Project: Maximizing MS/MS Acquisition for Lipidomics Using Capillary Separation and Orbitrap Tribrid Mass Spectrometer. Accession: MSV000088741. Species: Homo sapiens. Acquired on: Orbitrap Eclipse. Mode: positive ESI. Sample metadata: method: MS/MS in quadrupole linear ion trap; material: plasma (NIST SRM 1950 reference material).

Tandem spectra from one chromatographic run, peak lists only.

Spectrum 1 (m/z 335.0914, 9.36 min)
strong (>30%): 80.983 82.956 121.063 148.992 202.090 241.058
medium (5-30%): 84.012 90.918 102.072 123.095 143.097 165.007 203.024 216.953 218.976 276.951 285.319 288.977

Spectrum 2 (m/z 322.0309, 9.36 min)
strong (>30%): 80.947 84.070 102.108 163.962 193.007 202.012 203.041 260.032
medium (5-30%): 142.046 143.148 144.966 181.000 210.058 215.997 245.003 246.183 302.215 304.059

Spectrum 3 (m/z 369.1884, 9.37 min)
strong (>30%): 149.038 166.961 298.995
medium (5-30%): 73.058 91.030 225.076 281.067 282.969 327.008 369.191
weak (<5%): 101.055 102.126 123.087 168.188 181.048 209.107 232.956 301.111

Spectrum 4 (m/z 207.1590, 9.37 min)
strong (>30%): 80.926 166.045
medium (5-30%): 44.935 56.999 73.050 89.038 119.116 123.104 147.064 149.024 160.990 162.962 164.087 165.088 189.137
weak (<5%): 54.959 95.098 133.063

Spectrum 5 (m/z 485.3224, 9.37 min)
strong (>30%): 102.114 184.187 385.182
medium (5-30%): 81.016 84.072 123.072 202.115 284.116 285.172 302.121 345.255
weak (<5%): 128.138 139.999 145.183 324.364 337.334 356.729 467.305

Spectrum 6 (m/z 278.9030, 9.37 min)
strong (>30%): 148.969
medium (5-30%): 80.953
weak (<5%): 58.968 60.961 82.919 87.030 90.941 121.082 123.038 161.049 165.039 166.910 200.982 204.938 219.110 220.759 221.159 223.081

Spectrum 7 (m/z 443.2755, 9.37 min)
strong (>30%): 221.092 238.996
medium (5-30%): 73.011 80.928 91.080 99.115 123.088 133.007 143.025 148.985 167.039 202.254 216.103 229.043 284.892 299.056 343.100 355.035

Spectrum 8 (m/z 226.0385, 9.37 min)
strong (>30%): 54.931 81.046 104.993
medium (5-30%): 78.975
weak (<5%): 56.991 69.006 83.021 95.080 97.007 99.077 109.009 117.026 123.067 137.083 147.013 165.027 206.995 209.078

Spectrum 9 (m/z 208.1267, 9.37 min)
strong (>30%): 66.990 148.069 166.007
medium (5-30%): 167.039
weak (<5%): 44.926 57.001 59.022 70.095 85.118 92.963 95.038 106.975 119.933 137.915 146.051 150.054 164.920 180.142

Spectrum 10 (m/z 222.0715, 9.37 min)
strong (>30%): 72.956 91.006
medium (5-30%): 95.048 161.031 164.014 165.077 175.156 203.079
weak (<5%): 56.920 58.043 75.014 81.046 93.051 105.020 133.023 137.038 162.943 206.986

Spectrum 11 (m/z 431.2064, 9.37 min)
strong (>30%): 119.056 216.124 217.089
medium (5-30%): 81.022 91.083 98.993 107.126 115.072 117.021 123.126 124.135 133.094 135.049 159.002 160.006 176.100 208.989 361.021

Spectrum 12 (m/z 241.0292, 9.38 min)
strong (>30%): 55.033 56.940 69.000 81.086 83.089 84.971 88.050 97.037 105.002 111.099 123.099 139.057 141.058 142.001 180.981 185.009 198.972 223.112

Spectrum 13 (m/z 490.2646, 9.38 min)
strong (>30%): 99.066 101.946 123.083 246.137
medium (5-30%): 80.884 145.087 159.113 184.149 202.156 215.993 256.812 290.277 328.303 349.089 350.150 356.998 390.115 473.083

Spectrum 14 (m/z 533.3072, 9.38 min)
strong (>30%): 102.004 221.121 238.987 533.313
medium (5-30%): 73.043 90.998 123.120 148.976 166.998 184.134 198.194 201.971 224.995 295.117 299.053 302.176 312.985 334.693

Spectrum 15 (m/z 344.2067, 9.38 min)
strong (>30%): 203.099
medium (5-30%): 81.018 86.040 89.016 99.051 100.109 102.018 123.115 133.078 144.088 163.977 202.095 216.010 327.156
weak (<5%): 83.009 87.028 105.083 244.092

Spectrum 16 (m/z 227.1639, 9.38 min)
strong (>30%): 54.944 83.050 90.952
medium (5-30%): 68.989 72.979 84.940 121.055
weak (<5%): 57.013 81.011 84.110 95.047 97.102 108.989 123.075 135.148 149.033 181.135 209.096

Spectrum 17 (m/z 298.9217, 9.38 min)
strong (>30%): 281.057
medium (5-30%): 80.887 117.054 135.172 162.960 164.979
weak (<5%): 54.972 56.993 69.020 82.944 85.006 91.010 123.103 163.986 213.103 228.962 270.975 282.941

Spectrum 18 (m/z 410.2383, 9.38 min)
strong (>30%): 81.008 97.006 101.102 111.136 113.002 115.065 123.104 124.986 145.126 184.088 228.927 229.970 269.047 271.161 272.144 350.076
medium (5-30%): 102.019 121.027

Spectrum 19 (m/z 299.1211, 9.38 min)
strong (>30%): 86.024 123.160
medium (5-30%): 81.033 102.077 112.107 115.012 143.057 159.013 176.113 193.129 202.067 216.167 282.062
weak (<5%): 57.026 57.980 84.044 168.165 184.194

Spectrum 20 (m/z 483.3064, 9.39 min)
strong (>30%): 102.087 123.040 182.043 184.053 383.059
medium (5-30%): 84.071 133.081 164.811 202.225 302.086 329.079 351.138 367.084 385.076 385.461 427.028 447.221 464.969

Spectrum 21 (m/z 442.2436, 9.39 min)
strong (>30%): 102.095 123.059 184.153 202.137 216.063 284.798 335.151
medium (5-30%): 84.024 99.089 143.136 158.998 228.161 242.065 250.196 260.089 284.264 285.298 392.308

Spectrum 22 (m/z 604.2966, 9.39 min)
strong (>30%): 123.148 216.066 246.235 254.782 359.968 390.269 568.262 604.301
medium (5-30%): 80.952 89.036 102.097 145.052 189.028 202.028 256.873 389.894 504.220 568.662

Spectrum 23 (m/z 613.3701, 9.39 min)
strong (>30%): 80.960 102.121 123.046 216.148 287.012 299.813 312.372 354.886 356.006 357.014 357.915 358.388 399.049 513.276
medium (5-30%): 202.077 284.918 312.026 540.238

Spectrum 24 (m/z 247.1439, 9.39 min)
strong (>30%): 59.964 80.971 102.078 107.089 109.142 115.114 121.059 135.015 145.130 146.052 173.022 177.099 187.063 187.961 189.000 219.133 224.130 229.176

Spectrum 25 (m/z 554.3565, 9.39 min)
strong (>30%): 123.078 142.928 148.891 202.064 216.028 222.996 224.923 239.009 241.043 284.792 299.113 300.872 354.115 371.193 454.174
medium (5-30%): 80.987 301.925 485.071

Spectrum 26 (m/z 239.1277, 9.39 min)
strong (>30%): 72.976 89.113 91.034 221.122
medium (5-30%): 54.951 58.973 80.950 94.982 105.005 109.027 123.040 125.121 133.112 163.149 165.093 175.067 179.035 193.092

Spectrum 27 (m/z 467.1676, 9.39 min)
strong (>30%): 467.161
medium (5-30%): 80.974 84.062 122.972 135.056 184.006 202.214 288.819 347.029 385.191 385.785 407.052
weak (<5%): 97.087 166.099 182.208 286.839 333.032 411.068

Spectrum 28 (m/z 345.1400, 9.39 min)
strong (>30%): 204.039 222.108
medium (5-30%): 81.030 102.138 123.066 188.947 201.087
weak (<5%): 82.908 84.034 90.924 136.993 197.051 202.077 202.979 245.018 271.003 286.918 326.966

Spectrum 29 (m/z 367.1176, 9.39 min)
strong (>30%): 225.996 244.072
medium (5-30%): 56.943 58.934 81.010 83.034 84.985 111.022 123.058 135.069 186.982 190.993 201.964 203.009 249.057 307.088 308.965
weak (<5%): 163.017

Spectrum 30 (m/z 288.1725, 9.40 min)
strong (>30%): 73.991 84.980 100.018 147.067
medium (5-30%): 81.009 82.998 99.092 108.027 123.103 143.965 156.074 163.829 165.096 176.093 197.155 203.939 253.028 270.186
